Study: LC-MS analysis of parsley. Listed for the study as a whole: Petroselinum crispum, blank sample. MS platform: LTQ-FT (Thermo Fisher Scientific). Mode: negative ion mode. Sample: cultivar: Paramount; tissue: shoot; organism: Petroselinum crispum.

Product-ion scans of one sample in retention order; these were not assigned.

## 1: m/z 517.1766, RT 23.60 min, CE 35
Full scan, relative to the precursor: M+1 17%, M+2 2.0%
499.279,100.0%
369.195,50.0%
429.421,39.5%
410.247,39.5%
415.280,37.8%
251.076,29.9%
337.289,29.1%
354.746,28.9%
411.303,27.2%
341.920,27.1%
274.854,22.1%
387.270,22.1%
385.253,19.4%
147.177,17.9%
376.291,17.7%
370.288,16.9%
309.286,15.1%
473.084,13.6%

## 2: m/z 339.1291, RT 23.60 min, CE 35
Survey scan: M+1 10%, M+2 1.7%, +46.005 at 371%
207.063,100.0%
161.067,8.3%
233.163,3.1%
293.219,2.3%

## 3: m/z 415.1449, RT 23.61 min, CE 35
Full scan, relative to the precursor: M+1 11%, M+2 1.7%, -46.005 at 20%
370.129,100.0%
372.202,7.8%
326.017,2.2%

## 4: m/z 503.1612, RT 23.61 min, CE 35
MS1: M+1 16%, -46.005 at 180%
485.201,100.0%
426.285,56.8%
484.313,45.2%
384.163,38.2%
393.267,32.9%
473.061,29.0%
404.984,26.7%
355.136,26.3%
369.375,24.2%
341.319,21.0%
373.127,19.4%
206.913,16.9%
456.076,16.3%
339.373,16.2%
419.031,15.2%
427.427,14.7%
457.302,12.9%
384.884,12.5%

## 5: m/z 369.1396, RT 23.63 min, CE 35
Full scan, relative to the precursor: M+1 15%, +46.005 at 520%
207.076,100.0%
161.015,31.3%
112.972,6.4%
158.948,4.7%
143.024,2.1%

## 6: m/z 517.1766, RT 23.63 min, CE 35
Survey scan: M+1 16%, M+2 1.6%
499.069,100.0%
147.078,29.7%
355.046,22.2%
337.158,16.1%
369.090,14.7%
500.254,9.9%
455.548,9.9%
489.289,9.5%
497.128,8.3%
329.306,7.4%
408.885,5.7%

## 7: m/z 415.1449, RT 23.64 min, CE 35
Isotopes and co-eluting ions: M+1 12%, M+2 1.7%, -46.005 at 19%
370.292,100.0%
369.297,13.6%
300.754,3.7%
398.009,3.5%

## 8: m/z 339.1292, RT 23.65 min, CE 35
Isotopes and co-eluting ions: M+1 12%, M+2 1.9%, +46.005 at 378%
207.143,100.0%
161.051,7.0%
293.031,3.3%

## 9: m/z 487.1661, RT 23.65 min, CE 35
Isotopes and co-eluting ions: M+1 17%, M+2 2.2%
469.209,100.0%
441.200,82.1%
470.332,64.7%
479.195,58.0%
340.330,47.8%
369.040,41.0%
471.260,37.6%
343.410,30.7%
439.451,25.4%
443.498,20.3%
424.795,18.6%
427.812,16.5%
373.297,16.3%
371.364,15.0%
147.054,15.0%
444.235,13.9%
334.246,13.6%
199.067,12.5%

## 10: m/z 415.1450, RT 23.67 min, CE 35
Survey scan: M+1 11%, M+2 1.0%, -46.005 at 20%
369.212,100.0%

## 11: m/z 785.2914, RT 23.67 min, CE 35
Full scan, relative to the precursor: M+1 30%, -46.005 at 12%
331.358,100.0%
652.802,98.3%
556.701,63.4%
637.171,47.4%
415.257,42.0%
765.389,37.8%
401.313,32.4%
749.758,32.3%
685.599,27.8%
650.951,19.9%
299.193,18.6%

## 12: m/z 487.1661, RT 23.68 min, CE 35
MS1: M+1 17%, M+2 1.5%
469.999,100.0%
382.159,33.5%
225.067,19.4%
399.841,17.5%
273.149,11.5%
370.221,11.4%
441.921,10.8%
258.209,10.4%
324.193,10.2%
339.851,8.5%
398.198,7.9%
443.768,6.3%
344.349,5.0%
388.260,4.7%
452.366,4.3%
199.214,4.3%
260.089,3.7%
272.253,3.0%

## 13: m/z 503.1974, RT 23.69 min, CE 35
485.161,100.0%
442.004,47.9%
460.916,34.5%
341.101,28.9%
443.319,25.4%
234.137,15.8%
329.360,14.9%
179.172,13.3%
441.137,13.2%
369.333,10.2%
250.964,10.0%
385.213,10.0%
249.280,9.1%
485.875,8.8%
456.990,8.6%
340.222,7.2%
403.118,6.5%
435.332,6.0%

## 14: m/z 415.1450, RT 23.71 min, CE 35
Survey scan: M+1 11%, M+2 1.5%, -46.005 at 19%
369.205,100.0%

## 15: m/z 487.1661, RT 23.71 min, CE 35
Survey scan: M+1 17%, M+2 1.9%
444.115,100.0%
469.752,91.8%
452.017,90.9%
441.847,86.0%
356.211,70.8%
322.349,64.6%
343.221,64.4%
296.256,62.5%
344.298,58.3%
392.097,52.6%
401.956,52.6%
360.290,51.4%
403.054,43.5%
339.277,39.2%
416.114,26.6%
398.245,24.5%
325.292,20.6%
168.085,14.0%

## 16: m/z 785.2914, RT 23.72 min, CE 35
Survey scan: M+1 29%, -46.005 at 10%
686.989,100.0%
475.086,98.2%
478.480,82.5%
767.337,61.7%
685.389,60.7%
623.784,50.8%

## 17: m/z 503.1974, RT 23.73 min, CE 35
485.357,100.0%
456.183,80.0%
416.262,74.5%
260.142,71.8%
483.129,64.6%
388.126,62.6%
345.074,61.4%
385.288,55.2%
440.421,46.9%
386.385,45.6%
451.655,44.1%
484.094,43.3%
329.115,43.1%
458.066,42.3%
288.291,39.6%
397.357,34.9%
321.309,33.2%
456.819,33.2%

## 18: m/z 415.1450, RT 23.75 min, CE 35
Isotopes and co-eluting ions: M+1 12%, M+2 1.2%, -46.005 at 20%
369.197,100.0%

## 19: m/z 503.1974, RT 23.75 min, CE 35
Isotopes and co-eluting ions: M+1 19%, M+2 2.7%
485.185,100.0%
459.466,68.2%
412.990,45.6%
441.214,45.4%
397.406,41.4%
402.820,39.8%
387.148,38.1%
384.847,37.5%
369.150,34.5%
328.309,32.1%
484.490,30.6%
309.209,29.6%
462.177,29.3%
161.109,25.6%
329.224,23.3%
359.188,22.9%
417.356,20.8%
341.253,18.0%

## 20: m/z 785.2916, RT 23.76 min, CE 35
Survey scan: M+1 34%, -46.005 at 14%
685.462,100.0%
645.313,78.5%
415.059,72.2%
768.597,70.6%
667.446,59.4%
595.427,50.5%
361.082,42.1%
556.506,32.6%
738.372,23.9%

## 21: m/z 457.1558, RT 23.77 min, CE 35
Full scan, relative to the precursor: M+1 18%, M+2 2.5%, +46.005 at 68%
413.258,100.0%
369.242,99.4%
341.096,19.6%
440.490,10.0%
350.324,8.4%
326.155,6.6%
400.859,6.5%
414.728,6.4%
342.280,6.3%
383.286,6.3%
399.203,6.1%
359.985,5.3%
339.198,5.1%
154.873,4.6%
224.065,4.1%
162.907,3.7%
336.105,3.7%
371.252,3.7%

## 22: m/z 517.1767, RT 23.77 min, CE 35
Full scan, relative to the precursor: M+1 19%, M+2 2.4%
387.042,100.0%
471.257,95.0%
310.020,84.1%
252.038,71.2%
355.282,56.8%
474.974,52.3%
369.257,50.1%
337.015,46.0%
275.905,43.6%
455.386,38.5%
361.968,37.4%
403.719,29.2%
397.966,27.1%
320.117,26.0%
351.365,25.0%

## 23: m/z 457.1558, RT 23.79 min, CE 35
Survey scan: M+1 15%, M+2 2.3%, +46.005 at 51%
413.187,100.0%
369.229,86.3%
428.308,19.1%
340.956,14.8%
272.993,11.0%
325.211,10.0%
415.314,9.6%
440.244,8.6%
441.287,5.6%
371.304,5.5%
343.318,5.1%
283.262,5.1%
360.082,5.0%
314.241,5.0%
396.657,4.7%
360.961,4.6%
149.031,4.3%
431.179,4.0%

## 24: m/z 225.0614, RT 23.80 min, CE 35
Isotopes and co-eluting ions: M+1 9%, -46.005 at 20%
179.028,100.0%
206.968,20.1%
137.066,19.8%
138.997,11.6%
180.945,9.9%
163.079,6.3%

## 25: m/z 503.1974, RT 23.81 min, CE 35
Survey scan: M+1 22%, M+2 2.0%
347.030,100.0%
331.913,93.4%
468.171,83.1%
484.298,82.6%
404.059,71.0%
443.212,70.0%
413.405,68.5%
386.222,65.2%
414.391,64.6%
429.805,56.2%
309.254,54.3%
368.253,50.0%
458.070,40.1%
415.897,36.5%
370.366,34.0%
367.283,29.6%
342.055,27.8%
378.109,26.8%

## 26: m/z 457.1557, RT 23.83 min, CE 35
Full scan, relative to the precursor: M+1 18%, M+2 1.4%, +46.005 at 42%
413.224,100.0%
369.274,51.6%
341.226,25.3%
440.413,19.0%
415.359,15.1%
340.237,13.0%
273.102,12.0%
335.164,11.9%
299.015,11.5%
385.154,11.1%
441.120,10.4%
344.275,9.9%
359.932,9.6%
238.983,9.5%
373.190,8.3%
388.981,8.1%
288.698,7.5%
322.948,6.5%

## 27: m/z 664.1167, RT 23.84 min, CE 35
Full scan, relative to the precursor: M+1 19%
397.099,100.0%
408.153,86.5%
346.192,23.6%
272.889,12.6%
328.233,10.2%
335.079,5.9%
566.431,2.3%

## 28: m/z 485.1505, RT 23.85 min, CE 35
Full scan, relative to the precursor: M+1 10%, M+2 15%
369.223,100.0%
439.278,80.9%
441.146,27.3%
305.055,10.9%
466.892,9.7%
393.256,6.3%
341.336,6.1%
395.208,5.3%
383.128,4.9%
419.352,4.3%
463.274,3.8%
147.120,3.7%
389.062,2.9%
440.092,2.7%
179.180,2.7%
329.083,2.6%
308.201,2.3%
154.902,2.2%

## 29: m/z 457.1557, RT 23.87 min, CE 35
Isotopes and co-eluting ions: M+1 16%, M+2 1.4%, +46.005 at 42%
341.257,100.0%
369.238,22.3%
411.206,12.2%
438.226,9.5%
323.134,8.2%
321.029,7.6%
397.400,7.1%
221.182,7.1%
409.104,6.7%
279.313,5.9%
414.273,4.7%
260.010,4.7%
357.286,4.2%
367.172,3.9%
421.116,3.7%
231.252,3.0%
395.125,2.6%
399.323,2.3%

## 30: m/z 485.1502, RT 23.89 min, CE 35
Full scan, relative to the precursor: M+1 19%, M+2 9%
369.244,100.0%
439.315,24.9%
413.174,6.2%
304.977,5.3%
467.344,4.5%
386.477,4.1%
341.150,4.1%
393.301,3.7%
241.987,3.5%
304.047,2.3%

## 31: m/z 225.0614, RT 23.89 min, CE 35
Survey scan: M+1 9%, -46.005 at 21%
179.044,100.0%
136.952,63.2%
206.969,30.2%
181.002,11.8%
138.990,10.0%
163.001,7.1%
197.141,5.2%
87.044,3.8%
92.905,3.2%
205.000,2.7%
164.088,2.4%

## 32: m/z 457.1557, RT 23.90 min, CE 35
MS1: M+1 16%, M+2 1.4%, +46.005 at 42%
342.152,100.0%
370.418,49.3%
338.949,38.8%
340.781,33.6%
327.806,32.9%
440.290,32.3%
243.132,30.1%
261.953,29.8%
412.462,28.6%
413.791,19.3%
440.952,15.3%
254.896,15.1%
348.145,12.2%
415.305,12.0%
404.237,11.9%
334.938,11.6%
331.316,9.5%
162.854,8.0%

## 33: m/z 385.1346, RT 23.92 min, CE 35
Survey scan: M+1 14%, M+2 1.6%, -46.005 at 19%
339.201,100.0%

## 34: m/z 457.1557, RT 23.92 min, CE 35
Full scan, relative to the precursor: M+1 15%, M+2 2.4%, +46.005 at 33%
341.215,100.0%
411.325,12.1%
439.360,10.8%
413.133,6.1%
338.963,4.4%
323.207,3.9%
288.106,3.8%
410.704,3.6%
368.779,3.5%
270.245,3.4%
385.350,3.3%
282.881,3.3%
234.894,3.1%
372.115,3.1%
377.215,3.1%
295.201,2.4%

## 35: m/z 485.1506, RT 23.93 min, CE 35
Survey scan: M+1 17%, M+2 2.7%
369.111,100.0%
439.311,7.9%
303.937,7.0%
305.177,6.9%
351.112,4.4%
467.113,3.8%
355.164,3.4%
449.261,2.7%

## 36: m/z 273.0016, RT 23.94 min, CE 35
116.970,100.0%
229.103,9.7%
132.972,6.8%
255.053,6.1%
173.027,5.1%
211.235,3.1%

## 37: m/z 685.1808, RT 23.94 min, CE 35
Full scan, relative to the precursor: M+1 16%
667.289,100.0%
581.257,15.6%
625.113,9.7%
521.213,9.2%
539.120,6.9%
321.173,6.6%
363.143,6.3%
436.967,4.4%
345.347,4.1%
374.325,2.6%
217.087,2.4%
478.857,2.3%

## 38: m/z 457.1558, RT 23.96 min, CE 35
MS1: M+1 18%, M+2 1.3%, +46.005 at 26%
341.218,100.0%
439.194,6.9%
277.190,5.8%
369.178,5.4%
295.151,4.6%
412.800,3.0%
410.733,2.7%

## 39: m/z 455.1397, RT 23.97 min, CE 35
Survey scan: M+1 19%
339.174,100.0%
392.063,7.3%
411.238,6.9%
337.352,6.6%
409.176,6.5%
274.234,6.3%
437.219,5.9%
292.833,5.8%
321.130,5.8%
264.985,4.5%
341.208,3.9%
247.249,2.9%
284.182,2.7%
325.294,2.6%
355.195,2.6%
317.056,2.6%
370.268,2.5%
230.061,2.5%

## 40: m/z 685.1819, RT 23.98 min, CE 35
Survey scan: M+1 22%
667.329,100.0%
625.136,22.2%
521.398,21.5%
303.108,14.1%
216.994,13.3%
581.288,13.0%
345.067,12.5%
362.964,11.6%
321.113,8.8%
539.069,6.1%
641.444,4.2%
513.352,2.9%
649.198,2.5%
479.229,2.1%

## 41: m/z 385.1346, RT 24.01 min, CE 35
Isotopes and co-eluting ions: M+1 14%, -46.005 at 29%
339.158,100.0%

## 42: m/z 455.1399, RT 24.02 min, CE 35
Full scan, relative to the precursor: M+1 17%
339.207,100.0%
392.154,10.6%
321.146,7.1%
408.891,6.7%
437.149,5.0%
365.424,4.0%
341.299,3.8%
383.233,3.1%
395.159,3.1%
276.875,2.9%
288.225,2.2%

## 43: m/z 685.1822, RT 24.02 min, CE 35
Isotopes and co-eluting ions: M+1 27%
667.338,100.0%
625.215,63.6%
521.200,29.1%
581.349,17.5%
363.161,9.4%
345.150,7.9%
303.189,6.7%
539.111,6.0%
217.100,5.2%
513.259,3.4%
509.343,3.0%
654.342,2.8%
429.119,2.8%
479.053,2.7%
258.998,2.6%
321.158,2.3%
343.148,2.1%

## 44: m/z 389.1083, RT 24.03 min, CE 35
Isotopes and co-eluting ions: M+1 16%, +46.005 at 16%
272.956,100.0%
343.081,79.6%
271.030,49.4%
371.088,42.6%
227.095,29.3%
341.303,23.1%
345.208,20.5%
130.920,19.1%
119.127,18.2%
309.003,15.2%
209.207,14.0%
321.332,10.6%
259.053,10.5%
112.885,9.1%
327.120,9.0%
302.270,8.2%
149.150,7.3%
117.077,7.0%

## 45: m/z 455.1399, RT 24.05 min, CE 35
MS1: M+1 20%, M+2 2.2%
339.170,100.0%
409.403,14.0%
392.033,7.2%
341.266,4.2%
370.356,3.3%
275.056,2.7%
437.177,2.7%
369.166,2.3%
236.114,2.2%

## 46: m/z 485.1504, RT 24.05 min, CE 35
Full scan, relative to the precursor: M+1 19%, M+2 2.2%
371.279,100.0%
370.301,93.3%
441.082,72.0%
451.193,59.7%
307.295,57.1%
389.285,28.0%
369.347,27.4%
442.186,25.0%
372.357,24.3%
391.219,23.7%
469.520,22.9%
322.137,21.6%
336.798,20.8%
170.939,19.0%
353.205,18.9%
396.853,18.7%
443.287,18.5%
425.214,17.2%

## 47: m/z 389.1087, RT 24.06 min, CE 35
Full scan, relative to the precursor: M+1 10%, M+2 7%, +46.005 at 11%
343.261,100.0%
273.055,32.0%
227.038,25.7%
370.956,25.0%
119.058,18.1%
209.067,17.5%
345.291,14.9%
112.860,12.7%
131.096,12.2%
309.299,12.1%
329.320,10.0%
341.301,9.3%
142.866,8.2%
345.932,7.5%
344.673,6.4%
164.892,6.0%
270.848,5.6%
287.996,5.3%

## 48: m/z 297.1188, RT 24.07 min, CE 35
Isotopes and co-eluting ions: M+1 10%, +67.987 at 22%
251.099,100.0%
114.878,21.8%
181.036,6.1%
253.047,2.7%

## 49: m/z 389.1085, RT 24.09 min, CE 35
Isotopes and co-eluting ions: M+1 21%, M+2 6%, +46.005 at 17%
343.215,100.0%
272.975,49.4%
371.125,31.3%
119.042,26.5%
227.025,23.1%
342.283,21.3%
112.928,19.3%
209.069,17.0%
308.979,16.6%
130.916,14.0%
344.975,11.8%
341.362,8.5%
313.245,7.8%
142.962,7.1%
271.154,6.6%
161.073,5.2%
180.107,4.1%
165.103,3.6%

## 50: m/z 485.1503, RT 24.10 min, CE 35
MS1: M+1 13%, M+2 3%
469.164,100.0%
370.433,66.4%
371.184,63.2%
389.226,47.9%
477.584,47.1%
440.835,35.0%
470.112,27.8%
147.151,27.1%
323.000,23.7%
443.284,22.4%
306.808,18.1%
361.089,16.5%
399.388,14.6%
450.139,14.1%
379.895,13.0%
455.063,11.3%
161.017,10.7%
216.958,10.5%

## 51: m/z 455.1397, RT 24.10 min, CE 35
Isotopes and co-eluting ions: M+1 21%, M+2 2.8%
341.119,100.0%
439.387,4.4%
411.313,4.2%
339.353,2.3%

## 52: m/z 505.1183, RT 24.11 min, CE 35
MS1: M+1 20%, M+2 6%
389.214,100.0%
459.047,19.6%
297.089,12.7%
417.197,5.5%
487.269,5.1%
441.057,4.0%
461.149,3.8%
285.067,3.7%
450.363,3.6%
486.301,2.4%
351.258,2.4%

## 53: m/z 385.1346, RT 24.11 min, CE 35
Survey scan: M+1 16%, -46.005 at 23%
340.175,100.0%
134.912,9.2%
250.142,8.1%
339.350,7.0%
341.920,4.9%
189.972,2.4%

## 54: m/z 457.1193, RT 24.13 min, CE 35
341.112,100.0%
411.164,6.1%
439.320,2.3%

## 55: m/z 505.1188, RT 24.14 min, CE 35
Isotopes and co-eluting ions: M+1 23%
389.224,100.0%
452.036,8.2%
297.245,8.1%
458.991,7.6%
332.857,3.3%
461.084,3.2%
420.998,3.2%
486.850,2.6%

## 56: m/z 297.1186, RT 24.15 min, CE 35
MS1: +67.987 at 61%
251.097,100.0%
114.936,17.4%
180.999,6.7%
279.215,5.3%

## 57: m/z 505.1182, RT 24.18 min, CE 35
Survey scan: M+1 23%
389.211,100.0%
459.070,41.9%
297.083,8.8%
421.156,6.4%
486.416,6.2%
487.324,4.7%
163.100,4.1%
351.228,3.6%
442.470,3.3%
321.025,3.2%
292.179,3.1%
319.245,2.6%
406.264,2.6%
374.223,2.5%
415.001,2.4%

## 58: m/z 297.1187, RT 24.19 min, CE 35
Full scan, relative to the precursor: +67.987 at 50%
251.140,100.0%
114.938,22.9%
279.124,4.7%
253.045,2.6%
181.135,2.3%

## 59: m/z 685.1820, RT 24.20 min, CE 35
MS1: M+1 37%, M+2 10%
668.222,100.0%
626.328,57.9%
667.231,47.3%
625.232,35.9%
522.217,25.6%
581.984,15.4%
581.253,10.3%
321.204,8.3%
521.205,8.2%
540.273,7.9%
345.077,6.3%
532.240,5.2%
582.621,5.2%
346.194,3.8%
539.153,3.5%
303.065,3.2%
322.116,2.8%
668.893,2.8%

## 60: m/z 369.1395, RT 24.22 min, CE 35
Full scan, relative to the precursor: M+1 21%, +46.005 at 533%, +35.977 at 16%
237.052,100.0%
160.989,18.3%
207.138,13.2%
323.113,9.1%
293.069,7.7%
233.020,7.2%
253.038,4.3%
352.020,3.7%
148.995,3.3%
191.036,3.1%
199.020,2.5%
124.966,2.5%
112.934,2.4%
351.122,2.3%

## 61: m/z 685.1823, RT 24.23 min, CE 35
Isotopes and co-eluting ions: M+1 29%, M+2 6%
668.229,100.0%
667.208,68.8%
626.234,27.5%
521.232,22.9%
625.273,20.3%
540.193,15.2%
522.217,15.2%
581.198,14.3%
582.250,14.1%
539.210,13.4%
345.072,13.4%
303.078,9.1%
321.270,8.3%
363.132,7.8%
304.116,7.4%
346.065,7.0%
364.036,6.1%
668.862,3.3%

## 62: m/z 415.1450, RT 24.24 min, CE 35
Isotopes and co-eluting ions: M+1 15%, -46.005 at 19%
370.302,100.0%
369.218,11.5%
372.224,7.6%
398.321,4.5%
285.072,2.7%
230.973,2.5%
300.056,2.0%

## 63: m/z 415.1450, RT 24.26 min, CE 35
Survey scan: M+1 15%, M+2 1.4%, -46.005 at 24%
369.186,100.0%

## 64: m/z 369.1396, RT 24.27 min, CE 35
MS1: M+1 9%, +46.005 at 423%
237.046,100.0%
161.017,18.7%
207.115,16.7%
323.085,10.4%
233.083,6.5%
293.087,5.4%
131.029,5.2%
112.980,4.8%
124.907,3.3%
202.190,2.6%
143.036,2.2%

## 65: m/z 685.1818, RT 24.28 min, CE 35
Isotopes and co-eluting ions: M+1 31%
668.296,100.0%
667.191,43.1%
626.297,17.8%
522.243,15.2%
582.327,10.2%
581.402,8.8%
625.227,8.4%
521.208,6.7%
303.011,5.8%
321.072,5.6%
363.216,5.2%
345.091,4.5%
304.042,4.1%
539.299,4.0%
345.995,3.1%
540.325,3.1%
321.963,2.1%

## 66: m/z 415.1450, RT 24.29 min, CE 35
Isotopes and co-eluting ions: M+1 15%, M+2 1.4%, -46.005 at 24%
370.195,100.0%
372.161,13.4%
369.171,8.3%
284.860,2.7%

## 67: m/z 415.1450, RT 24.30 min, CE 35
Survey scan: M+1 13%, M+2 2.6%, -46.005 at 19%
369.193,100.0%

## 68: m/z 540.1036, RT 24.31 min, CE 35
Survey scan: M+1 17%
522.226,100.0%
470.191,93.7%
504.176,47.0%
452.225,37.2%
341.100,36.0%
375.106,32.9%
411.160,21.3%
323.239,19.0%
486.268,15.8%
254.112,15.0%
383.181,13.2%
439.172,7.0%
324.134,6.7%
435.235,6.5%
426.347,6.2%
197.065,5.3%
465.159,5.3%
272.091,4.9%

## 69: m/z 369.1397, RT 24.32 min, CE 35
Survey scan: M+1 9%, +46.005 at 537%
237.048,100.0%
207.062,45.8%
160.984,34.4%
323.070,28.1%
233.054,12.6%
112.892,10.7%
143.068,8.2%
179.080,8.1%
253.013,6.4%
124.916,6.0%
352.251,4.8%
199.029,4.8%
149.066,4.2%
277.130,4.1%
293.222,3.7%
202.032,3.6%
191.207,3.6%
119.052,3.4%

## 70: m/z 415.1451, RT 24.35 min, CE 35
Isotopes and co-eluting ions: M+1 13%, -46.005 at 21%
369.244,100.0%

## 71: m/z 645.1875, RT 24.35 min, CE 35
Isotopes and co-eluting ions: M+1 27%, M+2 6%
585.243,100.0%
513.250,36.4%
567.281,29.2%
453.229,10.8%
603.375,4.7%
613.317,3.1%
381.229,2.9%
435.130,2.6%
321.117,2.1%

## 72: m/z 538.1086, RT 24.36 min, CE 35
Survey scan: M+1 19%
522.185,100.0%
470.227,97.0%
504.213,54.6%
452.280,46.6%
375.166,44.6%
486.274,33.4%
411.187,31.0%
341.153,24.2%
323.213,11.5%
426.174,11.4%
383.230,10.1%
439.205,9.9%
272.028,8.9%
460.159,8.0%
395.244,7.3%
324.049,7.1%
254.275,6.8%
393.064,6.7%

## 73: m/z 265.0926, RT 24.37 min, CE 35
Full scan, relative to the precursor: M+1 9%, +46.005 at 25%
102.985,100.0%
178.952,67.1%
143.032,39.9%
112.983,39.3%
100.979,38.8%
118.942,34.8%
88.974,25.1%
218.953,23.4%
144.988,19.9%
161.036,14.1%
247.115,12.6%
84.979,11.8%
205.038,6.7%
175.009,5.8%
221.083,5.2%
124.986,5.0%
201.008,4.7%
148.897,4.5%

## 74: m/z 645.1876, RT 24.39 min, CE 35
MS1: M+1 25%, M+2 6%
585.251,100.0%
513.219,41.5%
567.204,29.0%
453.268,10.5%
603.310,8.4%
435.245,3.5%
471.256,2.7%
613.408,2.6%
535.209,2.6%
381.230,2.2%
321.174,2.1%
481.211,2.0%
